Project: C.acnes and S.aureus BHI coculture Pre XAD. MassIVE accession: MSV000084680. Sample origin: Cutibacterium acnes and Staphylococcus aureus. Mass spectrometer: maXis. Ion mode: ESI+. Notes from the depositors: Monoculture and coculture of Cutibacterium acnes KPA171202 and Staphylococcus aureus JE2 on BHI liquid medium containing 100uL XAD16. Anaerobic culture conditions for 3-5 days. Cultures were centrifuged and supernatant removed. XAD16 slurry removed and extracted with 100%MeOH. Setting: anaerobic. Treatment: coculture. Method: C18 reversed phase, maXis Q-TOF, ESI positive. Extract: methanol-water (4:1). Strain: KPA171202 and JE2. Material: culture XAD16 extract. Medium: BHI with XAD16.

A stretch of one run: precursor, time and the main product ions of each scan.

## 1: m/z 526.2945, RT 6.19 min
m/z (Th)	abundance
98.0986	10
177.1132	12
195.1128	13
197.1678	28
217.1328	12
225.1598	24
227.1153	10
245.1142	100
342.1807	33
343.1893	12
410.1684	17
427.2779	9
455.2650	29
523.2531	19

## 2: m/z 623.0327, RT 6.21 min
m/z (Th)	abundance
289.9445	5
331.9539	8
351.9613	8
393.9719	20
413.9754	12
415.9725	13
455.9879	17
457.9838	6
475.9936	21
477.9889	37
540.0059	100
541.0087	12
558.0166	33
623.0324	98

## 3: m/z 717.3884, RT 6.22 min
m/z (Th)	abundance
169.1337	15
245.1138	100
310.1397	13
342.1817	12
381.2137	21
409.2075	47
410.2106	11
455.2638	12
480.2812	12
508.2773	45
509.2800	12
583.3235	41
584.3270	16
607.3421	13

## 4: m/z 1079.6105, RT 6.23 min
m/z (Th)	abundance
229.1560	2
342.1798	3
376.2260	3
409.2079	9
410.2140	2
473.2752	100
474.2791	28
475.2812	4
480.2842	4
508.2762	17
509.2790	4
572.3433	5
607.3458	9
608.3489	3

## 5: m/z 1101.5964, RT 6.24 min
m/z (Th)	abundance
199.1077	3
227.1034	6
229.1554	4
245.1138	9
308.1943	3
344.1826	27
455.2628	4
472.2367	4
473.2749	14
474.2824	10
583.3277	13
594.3195	4
926.4944	8
1101.5947	100

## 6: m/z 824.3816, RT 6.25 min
m/z (Th)	abundance
212.1042	17
217.0822	9
229.1549	100
230.1592	14
288.1203	14
343.1972	9
440.2492	61
441.2533	16
473.1669	18
491.1769	53
492.1837	10
534.2204	27
562.2149	34
647.3032	19

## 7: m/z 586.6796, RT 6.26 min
m/z (Th)	abundance
183.1502	20
197.1314	19
217.1317	19
226.1539	59
229.1550	26
230.1127	39
245.1304	23
254.1477	27
263.1416	40
308.1994	24
342.1810	21
360.1903	100
391.2332	20
473.2745	49

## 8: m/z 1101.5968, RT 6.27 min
m/z (Th)	abundance
227.1031	16
229.1573	14
245.1159	22
344.1824	27
360.1888	13
455.2629	8
473.2703	28
474.2823	12
583.3251	23
584.3220	12
594.3207	22
926.5005	9
1032.6329	10
1101.5907	100

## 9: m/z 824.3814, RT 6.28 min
m/z (Th)	abundance
212.1035	18
217.0820	13
229.1553	100
230.1575	12
376.1501	12
440.2505	61
441.2510	15
452.1842	10
473.1689	23
491.1772	65
492.1824	18
534.2187	30
562.2154	37
647.3047	17

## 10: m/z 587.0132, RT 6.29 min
m/z (Th)	abundance
133.0870	30
197.1276	14
226.1549	37
229.1526	19
230.1136	34
231.1287	16
254.1507	31
263.1394	33
279.1698	20
360.1919	100
361.1845	18
368.1979	16
391.2370	26
473.2747	67

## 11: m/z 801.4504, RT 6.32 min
m/z (Th)	abundance
133.0854	11
177.1078	7
227.1015	8
229.1516	9
230.1122	9
244.1288	8
245.1254	8
263.1387	15
344.1818	12
360.1931	100
361.1955	20
409.2414	8
638.3497	11
799.4985	20

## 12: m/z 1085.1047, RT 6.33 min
m/z (Th)	abundance
227.1016	11
344.1822	100
345.1832	20
472.2406	12
583.3256	25
584.3240	8
638.3518	14
639.3452	7
848.4507	14
849.4502	7
926.4958	35
927.4980	19
928.5087	7
1032.6046	11

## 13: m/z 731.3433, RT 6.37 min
m/z (Th)	abundance
162.0767	14
212.1031	24
227.1047	16
229.1536	100
230.1567	14
245.1125	42
246.1184	11
437.2017	24
440.2473	19
455.2659	11
534.2180	12
536.2689	13
583.3231	33
584.3251	14

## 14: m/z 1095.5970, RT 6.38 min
m/z (Th)	abundance
245.1143	25
344.1815	100
345.1855	24
409.2455	11
472.2433	9
583.3212	31
584.3184	9
594.3248	9
638.3624	20
639.3524	9
848.4456	11
926.4959	34
927.5080	13
948.4818	10

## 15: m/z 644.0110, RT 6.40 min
m/z (Th)	abundance
133.0859	19
167.0808	38
177.1110	16
195.0763	100
196.0791	19
211.1415	16
229.1560	52
244.1251	15
262.1024	33
317.1247	15
381.1566	18
641.2260	37
642.2358	16
644.0076	32

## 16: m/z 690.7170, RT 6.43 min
m/z (Th)	abundance
133.0864	27
177.1110	19
212.1009	8
227.0658	10
229.1550	33
244.1282	10
245.1134	100
246.1141	7
342.1780	11
406.1950	18
455.2630	9
583.3239	27
584.3275	8
638.3503	8

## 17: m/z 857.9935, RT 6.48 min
m/z (Th)	abundance
133.0853	5
229.1564	7
245.1213	4
255.1150	4
308.1972	4
342.1800	5
409.2468	6
473.2752	100
474.2788	24
475.2816	5
531.2816	4
551.2416	4
572.3420	7
638.3510	9

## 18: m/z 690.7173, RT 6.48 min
m/z (Th)	abundance
133.0868	28
177.1131	32
212.1026	14
227.0663	41
229.1550	100
244.1292	21
245.1125	99
298.1034	20
342.1789	18
406.1945	22
440.2487	33
534.2217	26
583.3226	34
638.3517	22

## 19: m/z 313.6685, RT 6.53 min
m/z (Th)	abundance
107.0470	3
116.0696	12
120.0834	3
178.0618	8
189.0492	4
206.0573	32
227.1172	4
239.1791	2
255.1234	4
273.1346	100
274.1384	23
275.1236	3
301.1285	13
302.1435	3

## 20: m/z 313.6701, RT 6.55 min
m/z (Th)	abundance
116.0710	17
117.0724	3
120.0808	3
178.0605	15
183.1494	2
188.0476	5
206.0562	29
207.0566	5
217.0696	3
231.1114	2
273.1339	100
274.1372	26
301.1272	23
302.1327	7

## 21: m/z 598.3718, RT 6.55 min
m/z (Th)	abundance
133.0859	100
168.1080	16
173.0969	13
173.1164	16
175.0942	15
177.1121	97
191.1301	22
211.1424	21
217.1272	13
221.1365	15
229.1561	21
230.1113	12
244.1310	14
283.1727	14

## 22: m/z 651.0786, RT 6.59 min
m/z (Th)	abundance
124.0795	13
133.0857	100
147.0998	12
173.1159	14
175.1075	10
177.1126	60
191.1277	11
221.1387	10
229.1535	12
244.1291	60
245.1310	11
309.1816	10
648.3094	43
649.3107	33

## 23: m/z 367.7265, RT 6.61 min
m/z (Th)	abundance
130.0489	7
147.0758	9
154.1227	100
155.1238	4
156.0772	8
169.1371	7
182.1171	61
183.1219	6
227.1048	9
244.1301	32
267.2069	32
268.2143	8
295.2018	52
296.2031	6

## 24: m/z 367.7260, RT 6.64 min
m/z (Th)	abundance
110.0726	5
130.0510	6
147.0770	12
154.1223	100
155.1271	9
169.1311	8
182.1173	71
183.1205	8
227.1078	8
244.1298	47
267.2057	42
268.2095	5
295.2026	63
296.2047	14

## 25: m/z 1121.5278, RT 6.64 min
m/z (Th)	abundance
229.1608	3
230.1119	3
245.1123	3
365.2220	5
366.2247	4
583.3259	4
594.3248	10
595.3228	5
616.2964	3
781.4534	3
1007.4712	3
1104.4946	10
1105.5090	4
1121.5245	100

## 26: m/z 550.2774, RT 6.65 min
m/z (Th)	abundance
133.0857	41
136.0751	9
155.0818	26
177.1135	27
183.1492	14
191.1259	8
213.0874	17
221.1385	8
230.1133	100
252.1336	13
337.2234	38
338.2231	10
359.1593	28
365.2186	25

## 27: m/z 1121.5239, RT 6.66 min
m/z (Th)	abundance
229.1557	5
230.1166	4
244.1291	5
245.1139	6
344.1819	3
365.2155	3
473.2755	3
583.3240	5
594.3337	3
595.3283	9
1104.4980	6
1105.5005	4
1119.5271	3
1121.5237	100

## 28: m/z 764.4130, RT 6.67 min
m/z (Th)	abundance
133.0871	100
147.1012	24
173.1135	19
176.0392	35
177.1120	95
187.1127	19
191.1288	30
195.1094	23
221.1386	31
229.1533	31
239.1384	26
247.0783	27
264.1033	22
490.1583	22

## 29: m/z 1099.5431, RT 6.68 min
m/z (Th)	abundance
230.1124	23
245.1094	6
252.1366	6
337.2234	39
338.2293	10
359.1595	12
360.1656	6
365.2180	78
366.2219	13
506.2242	8
594.3218	100
595.3217	31
596.3281	7
870.4441	6

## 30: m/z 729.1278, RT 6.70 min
m/z (Th)	abundance
101.0597	10
129.0903	12
133.0858	100
146.0956	10
147.1030	28
173.0985	10
175.0969	16
177.1119	71
191.1266	20
221.1401	17
229.1553	31
235.1544	14
245.1132	14
261.1339	11

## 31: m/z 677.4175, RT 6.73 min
m/z (Th)	abundance
133.0856	100
146.0944	13
147.1007	20
173.1004	17
177.1124	69
180.1054	15
191.1283	22
195.1124	20
199.0954	13
202.1201	14
221.1420	13
229.1556	13
235.1557	13
674.3537	12

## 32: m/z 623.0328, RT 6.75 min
m/z (Th)	abundance
133.0860	14
177.1127	8
331.9533	12
351.9604	8
393.9701	23
413.9770	14
415.9715	13
455.9866	19
475.9922	22
477.9897	37
540.0062	98
541.0103	11
558.0155	30
623.0312	100

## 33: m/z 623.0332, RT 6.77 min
m/z (Th)	abundance
133.0860	18
177.1132	11
331.9534	11
351.9591	7
393.9712	18
413.9765	12
415.9723	12
455.9856	20
475.9922	19
477.9890	39
540.0056	100
541.0093	10
558.0158	30
623.0308	94

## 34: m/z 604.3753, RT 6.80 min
m/z (Th)	abundance
102.0678	16
124.0823	16
129.0909	16
131.0890	13
133.0860	100
146.0941	19
147.1026	14
173.1008	14
173.1136	12
175.1143	12
177.1124	70
180.1063	12
191.1272	15
221.1375	12

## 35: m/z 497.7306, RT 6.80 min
m/z (Th)	abundance
116.0718	100
133.0858	30
136.0756	50
177.1140	25
185.0579	11
229.1541	11
233.1292	35
244.0912	30
248.0868	17
261.1234	15
331.1196	13
359.1168	52
391.1600	18
478.1967	12

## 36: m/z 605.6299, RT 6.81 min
m/z (Th)	abundance
102.0676	15
129.0917	18
131.0899	24
133.0860	100
146.0941	21
147.1013	19
166.0904	12
168.1089	13
173.1017	12
177.1118	75
178.1139	12
180.1052	12
191.1281	20
199.0939	17

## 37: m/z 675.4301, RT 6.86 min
m/z (Th)	abundance
124.0808	11
129.0908	14
131.0869	12
133.0857	61
146.0943	13
147.1016	12
173.1000	10
177.1116	50
191.1275	12
195.1136	9
202.1184	9
221.1378	10
235.1542	9
673.3517	100

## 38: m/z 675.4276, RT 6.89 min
m/z (Th)	abundance
102.0681	3
131.0893	3
133.0860	21
146.0949	5
147.1023	5
153.1020	4
173.1016	3
177.1119	15
191.1280	6
195.1109	3
221.1376	4
545.2946	5
656.3245	3
673.3512	100

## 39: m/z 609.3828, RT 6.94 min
m/z (Th)	abundance
102.0676	15
129.0921	16
131.0890	12
133.0856	100
146.0948	11
147.1017	14
151.0838	15
173.1008	14
177.1118	70
180.1066	12
191.1265	23
221.1385	14
280.1440	47
308.1378	17

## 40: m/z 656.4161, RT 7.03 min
m/z (Th)	abundance
102.0684	12
124.0802	16
129.0910	14
133.0859	100
146.0928	14
147.1019	21
153.1016	18
168.1076	12
173.1004	14
177.1124	58
180.1046	14
187.1135	15
191.1282	22
221.1385	13

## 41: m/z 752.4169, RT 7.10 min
m/z (Th)	abundance
133.0854	96
177.1125	86
191.1293	30
201.1232	56
229.1184	49
231.0795	97
244.0928	55
248.1063	45
359.1401	34
456.1565	31
474.1645	100
587.2473	34
750.1229	46
750.4554	60

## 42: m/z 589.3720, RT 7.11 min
m/z (Th)	abundance
103.0765	11
129.0899	13
131.0885	11
133.0859	100
146.0944	9
147.1012	26
173.1170	16
177.1124	67
191.1273	30
199.0949	12
202.1161	11
221.1381	10
235.1562	12
363.2001	11

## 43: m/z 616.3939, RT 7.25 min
m/z (Th)	abundance
129.0905	15
131.0891	18
133.0857	100
147.1016	18
173.1144	15
177.1124	70
187.1140	15
191.1277	31
195.1123	14
199.0917	12
202.1213	10
205.1425	14
229.1545	19
235.1561	12

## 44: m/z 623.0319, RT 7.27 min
m/z (Th)	abundance
133.0862	8
177.1120	10
331.9551	10
393.9710	22
413.9763	14
415.9734	12
455.9867	18
457.9822	8
475.9930	21
477.9871	35
540.0057	90
541.0071	12
558.0166	27
623.0314	100

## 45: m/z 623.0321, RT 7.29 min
m/z (Th)	abundance
133.0863	17
177.1114	9
331.9545	13
351.9583	8
393.9693	22
413.9755	16
415.9728	14
455.9869	18
475.9941	23
477.9886	34
540.0052	100
541.0068	11
558.0157	32
623.0316	100

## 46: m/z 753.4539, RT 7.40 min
m/z (Th)	abundance
133.0866	34
177.1133	19
182.1183	19
201.1223	17
229.1179	13
231.0809	24
244.0924	15
281.1874	14
286.1401	18
298.1013	13
376.2233	16
473.2756	100
474.1695	17
474.2802	30

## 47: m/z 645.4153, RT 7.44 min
m/z (Th)	abundance
101.0608	17
103.0750	12
129.0902	22
131.0872	19
133.0856	100
147.1017	29
173.1171	21
175.1129	13
177.1114	82
191.1269	48
195.1172	12
205.1449	18
217.1354	14
235.1503	12

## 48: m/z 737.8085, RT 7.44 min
m/z (Th)	abundance
101.0618	17
129.0903	15
133.0855	100
146.0933	18
147.1010	33
177.1116	63
191.1278	31
197.1290	12
205.1426	16
221.1389	21
229.1560	15
245.1277	21
360.1923	16
473.2748	25

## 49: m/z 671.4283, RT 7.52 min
m/z (Th)	abundance
101.0605	20
129.0909	25
133.0859	100
143.1039	13
147.1015	51
173.1153	21
177.1134	73
191.1277	64
199.0978	15
205.1441	21
230.1154	18
473.2743	44
567.3376	15
669.3984	17

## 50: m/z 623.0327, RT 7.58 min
m/z (Th)	abundance
133.0850	6
289.9435	7
331.9532	11
351.9565	7
393.9712	23
413.9772	12
415.9710	11
455.9881	16
475.9933	21
477.9893	38
540.0065	99
541.0081	11
558.0166	34
623.0312	100

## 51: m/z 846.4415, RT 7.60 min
m/z (Th)	abundance
119.0856	40
120.0880	6
133.0664	3
135.0803	21
136.0846	4
147.0622	4
281.1387	14
282.1432	2
295.1159	3
415.2098	35
416.2173	6
437.1937	100
438.1973	3

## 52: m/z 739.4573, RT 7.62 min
m/z (Th)	abundance
133.0859	61
176.0383	27
177.1141	26
191.1292	23
218.1477	16
229.1561	30
244.1353	14
247.0747	56
326.1496	39
332.1635	35
360.1594	27
437.1907	100
438.1959	33
473.2755	38

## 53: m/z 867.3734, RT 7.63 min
m/z (Th)	abundance
133.0839	11
147.1057	11
177.1076	19
229.1538	17
230.1169	11
245.1170	20
344.1853	15
437.1932	86
438.2010	16
453.1653	100
454.1693	55
455.1775	17
474.2796	10
865.4388	10

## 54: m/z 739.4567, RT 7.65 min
m/z (Th)	abundance
129.1022	14
133.0873	23
147.1089	13
176.0381	31
177.1122	14
218.1483	16
219.0799	19
247.0742	100
314.1526	12
332.1638	48
360.1591	59
361.1620	13
437.1922	96
438.1930	26

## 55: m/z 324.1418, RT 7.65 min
m/z (Th)	abundance
115.0410	7
123.1186	45
151.1150	8
155.0302	9
167.0587	11
181.0499	7
185.0443	7
185.0711	100
209.1110	9
213.0677	33
277.1411	36
278.1494	6
279.1204	14
280.1430	7

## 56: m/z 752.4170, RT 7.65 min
m/z (Th)	abundance
133.0848	25
177.1099	12
229.1214	15
229.1568	10
231.0791	17
244.0951	11
248.1085	14
286.1385	10
315.1288	10
417.1779	56
437.1924	100
438.1959	24
456.1517	10
587.2539	9

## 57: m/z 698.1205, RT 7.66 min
m/z (Th)	abundance
103.0749	17
117.0878	12
129.0902	12
133.0855	100
147.1009	22
173.1134	13
177.1137	38
191.1293	16
205.1404	15
229.1542	16
244.1292	12
245.1085	11
437.1949	66
438.1996	13

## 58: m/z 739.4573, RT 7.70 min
m/z (Th)	abundance
129.1031	15
176.0371	35
218.1473	13
219.0802	16
247.0753	100
248.0777	13
254.1490	13
296.1606	12
314.1533	13
332.1639	55
360.1588	56
361.1660	12
365.2210	12
459.2271	12

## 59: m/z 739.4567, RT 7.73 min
m/z (Th)	abundance
129.1021	10
147.1090	9
176.0376	39
218.1525	10
219.0796	15
247.0751	100
314.1537	10
332.1631	54
333.1669	10
360.1594	65
361.1644	12
365.2204	11
459.2281	11
478.2986	11

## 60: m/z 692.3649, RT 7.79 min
m/z (Th)	abundance
133.0873	15
177.1096	11
191.1297	11
220.1543	8
229.1555	14
245.1266	8
382.1765	16
432.2150	12
473.2730	8
495.2546	14
496.2635	10
579.2778	51
580.2875	17
692.3643	100

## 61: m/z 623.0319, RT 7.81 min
m/z (Th)	abundance
289.9443	6
331.9539	13
351.9584	9
353.9519	6
393.9713	22
413.9762	11
415.9723	14
455.9875	22
475.9926	22
477.9877	38
540.0052	91
541.0101	12
558.0162	33
623.0312	100

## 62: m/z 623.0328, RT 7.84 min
m/z (Th)	abundance
287.9502	5
331.9540	12
351.9606	11
393.9698	22
413.9766	19
415.9724	13
455.9880	21
457.9821	7
475.9944	23
477.9890	43
540.0052	100
541.0093	12
558.0174	36
623.0296	94

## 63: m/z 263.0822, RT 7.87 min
m/z (Th)	abundance
116.0488	11
120.0433	11
144.0458	100
145.0487	9
146.0240	41
147.0227	7
149.0221	4
217.0786	5
217.1446	4
219.0898	21
220.0945	6
235.0859	6
261.1303	4
263.0826	33

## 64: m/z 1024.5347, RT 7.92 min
m/z (Th)	abundance
245.1128	56
295.1628	59
314.1974	21
392.2195	68
393.2199	28
511.2925	29
512.2957	17
539.2849	100
540.2879	37
583.3241	83
584.3270	18
652.3691	69
653.3737	29
780.4206	30

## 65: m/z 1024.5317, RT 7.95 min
m/z (Th)	abundance
245.1108	35
295.1647	79
314.1852	24
373.1757	26
392.2182	88
393.2195	24
511.2950	36
539.2895	100
540.2919	35
583.3287	54
584.3331	23
652.3739	67
653.3732	26
780.4272	16

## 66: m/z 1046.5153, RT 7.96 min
m/z (Th)	abundance
204.0945	4
229.1506	5
244.1372	4
245.1109	12
263.1389	3
292.1028	5
344.1854	11
373.1649	4
383.2152	4
544.2645	3
584.3138	5
638.4001	4
827.4351	4
1046.5139	100

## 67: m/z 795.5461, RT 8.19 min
m/z (Th)	abundance
203.1022	33
229.1514	14
244.1313	14
326.1567	11
372.1522	11
411.1877	26
459.1884	68
460.1931	19
473.2775	14
528.2018	15
556.1954	24
574.2090	35
711.3077	21
795.5434	100

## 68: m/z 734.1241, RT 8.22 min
m/z (Th)	abundance
129.1016	38
176.1294	20
218.1497	30
231.0804	54
254.1487	32
272.1594	18
316.1682	72
344.1640	100
345.1640	22
365.2174	28
385.2444	20
443.2302	24
478.3005	30
484.3115	19

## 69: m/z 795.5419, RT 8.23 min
m/z (Th)	abundance
176.1276	20
199.1107	11
203.1025	16
229.1545	11
244.1275	15
264.1793	10
370.1460	18
376.2331	11
411.1901	25
459.1840	57
460.1808	17
556.2000	11
574.2089	41
795.5527	100

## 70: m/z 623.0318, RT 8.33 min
m/z (Th)	abundance
289.9415	7
331.9552	12
351.9625	7
393.9704	22
413.9766	14
415.9727	14
455.9861	18
457.9846	8
475.9936	21
477.9908	37
540.0058	93
541.0090	12
558.0170	32
623.0317	100

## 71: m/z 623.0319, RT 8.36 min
m/z (Th)	abundance
289.9445	8
331.9544	11
351.9626	8
393.9717	22
413.9779	13
415.9730	15
455.9872	21
457.9816	7
475.9935	23
477.9890	42
540.0057	100
541.0087	12
558.0174	34
623.0311	90

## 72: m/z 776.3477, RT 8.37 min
m/z (Th)	abundance
136.0778	26
159.0775	16
176.1394	14
203.1027	100
225.1229	19
245.1311	26
340.1484	15
366.1667	13
376.2315	17
383.1924	20
411.1880	95
412.1956	21
473.2769	88
474.2832	38

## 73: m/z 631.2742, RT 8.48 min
m/z (Th)	abundance
116.0720	5
147.0777	5
177.1211	5
183.0878	7
184.0760	26
188.0686	7
223.0715	9
229.0979	100
230.1002	18
241.0812	6
258.1093	15
276.1237	6
368.3499	7
412.1878	5

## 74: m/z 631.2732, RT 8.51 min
m/z (Th)	abundance
130.0700	10
133.0898	6
147.0783	15
177.1156	6
183.0878	9
183.1513	9
184.0762	28
229.0962	100
230.0935	10
241.0808	12
258.1085	22
276.1150	9
283.1447	18
308.1369	6

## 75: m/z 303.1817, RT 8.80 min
m/z (Th)	abundance
142.1218	6
152.9991	5
154.0018	6
155.0193	33
156.9947	6
171.0135	100
172.0166	13
173.0087	6
203.0908	5
221.0999	6
237.1021	23
238.0967	7
301.1384	6
303.1809	11

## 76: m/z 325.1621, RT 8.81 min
m/z (Th)	abundance
121.0134	9
155.0191	12
156.9965	7
165.1035	7
171.0145	100
172.0092	7
193.0974	21
195.0368	7
221.1018	8
237.1013	19
278.1898	23
279.1868	7
285.1634	7
303.1753	10

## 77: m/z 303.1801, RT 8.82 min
m/z (Th)	abundance
121.0112	6
137.0074	6
139.0236	6
144.0817	6
155.0188	14
156.0170	8
171.0140	100
172.0156	33
218.9887	5
221.0984	16
237.1000	17
243.0879	6
273.1033	6
303.1772	5

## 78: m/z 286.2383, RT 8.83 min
m/z (Th)	abundance
110.0670	7
119.0001	6
137.0035	8
153.0016	8
155.0179	36
167.0931	5
168.1021	5
171.0132	100
173.0073	16
194.0957	4
212.0482	8
225.1574	5
237.0972	8
240.2381	6

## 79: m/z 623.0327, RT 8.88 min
m/z (Th)	abundance
289.9457	9
331.9553	13
351.9600	9
393.9707	26
413.9783	16
415.9726	14
455.9872	21
457.9837	7
475.9932	23
477.9900	42
540.0075	100
541.0093	12
558.0185	38
623.0332	92

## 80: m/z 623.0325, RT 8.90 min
m/z (Th)	abundance
289.9455	9
331.9526	14
351.9600	7
393.9713	24
413.9774	15
415.9724	15
455.9875	18
457.9836	7
475.9930	23
477.9880	42
540.0063	100
541.0106	13
558.0165	36
623.0316	91

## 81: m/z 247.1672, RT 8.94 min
m/z (Th)	abundance
107.0610	11
120.0799	6
124.0866	100
125.0885	15
148.0859	32
165.1160	17
177.0543	5
178.0615	5
247.1667	6

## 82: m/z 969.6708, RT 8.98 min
m/z (Th)	abundance
241.0778	6
244.1334	6
283.1416	7
296.1972	6
323.1394	6
323.9444	6
385.1282	6
405.2986	6
420.2586	7
465.2007	6
528.9644	6
530.2234	6
587.5541	7
969.6692	100

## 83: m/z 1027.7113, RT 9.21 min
m/z (Th)	abundance
117.0908	8
120.0796	7
126.0557	6
226.1519	7
229.1595	11
245.1216	6
289.1234	5
399.2083	5
583.3294	5
638.3340	5
721.3472	6
827.4251	6
828.4210	7
1027.7118	100

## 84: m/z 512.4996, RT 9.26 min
m/z (Th)	abundance
102.0935	5
177.1173	4
256.2627	100
257.2645	15
274.2709	15
280.1421	3
283.2642	85
284.2657	32
285.2605	4
311.2766	4
311.3040	4
383.1431	8
447.2948	4
512.5026	32

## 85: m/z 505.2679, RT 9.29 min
m/z (Th)	abundance
123.1191	3
124.1111	16
136.0512	100
137.0530	6
138.0484	16
162.0663	6
164.0660	2
218.1284	8
505.2708	2

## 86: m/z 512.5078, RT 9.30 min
m/z (Th)	abundance
195.1190	5
228.2300	6
245.1183	6
256.2634	86
257.2643	8
274.2729	8
280.1310	4
283.2626	100
284.2653	7
311.2956	9
312.2966	5
327.2057	4
455.2545	6
512.5035	41

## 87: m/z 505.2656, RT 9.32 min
m/z (Th)	abundance
107.0861	4
123.1212	8
124.1150	13
136.0527	100
137.0579	7
138.0513	22
139.0522	4
161.1298	4
162.0625	4
218.1352	6
248.9870	4
461.2766	5
485.3026	4
485.3502	3

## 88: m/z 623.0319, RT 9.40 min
m/z (Th)	abundance
289.9451	7
331.9561	11
351.9599	9
393.9723	22
413.9780	13
415.9717	14
455.9881	20
457.9844	7
475.9939	22
477.9885	39
540.0060	100
541.0068	12
558.0167	34
623.0307	98

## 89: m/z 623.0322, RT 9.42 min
m/z (Th)	abundance
289.9444	9
331.9536	13
351.9598	10
393.9698	26
413.9765	19
415.9717	15
455.9855	21
457.9856	6
475.9937	25
477.9889	43
540.0072	100
541.0104	10
558.0179	36
623.0325	99

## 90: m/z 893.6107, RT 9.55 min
m/z (Th)	abundance
113.1110	6
244.1208	5
245.1375	5
315.1029	5
419.1544	5
474.2652	4
486.0756	4
489.0809	4
505.2671	4
560.2034	4
733.4501	4
893.6231	100

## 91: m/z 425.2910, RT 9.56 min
m/z (Th)	abundance
127.1053	28
145.0841	25
179.1173	34
198.9905	40
228.9966	28
232.0877	33
233.0072	50
264.1316	30
280.1389	33
324.2984	29
324.3266	91
324.3470	100
423.1723	41
423.2078	32
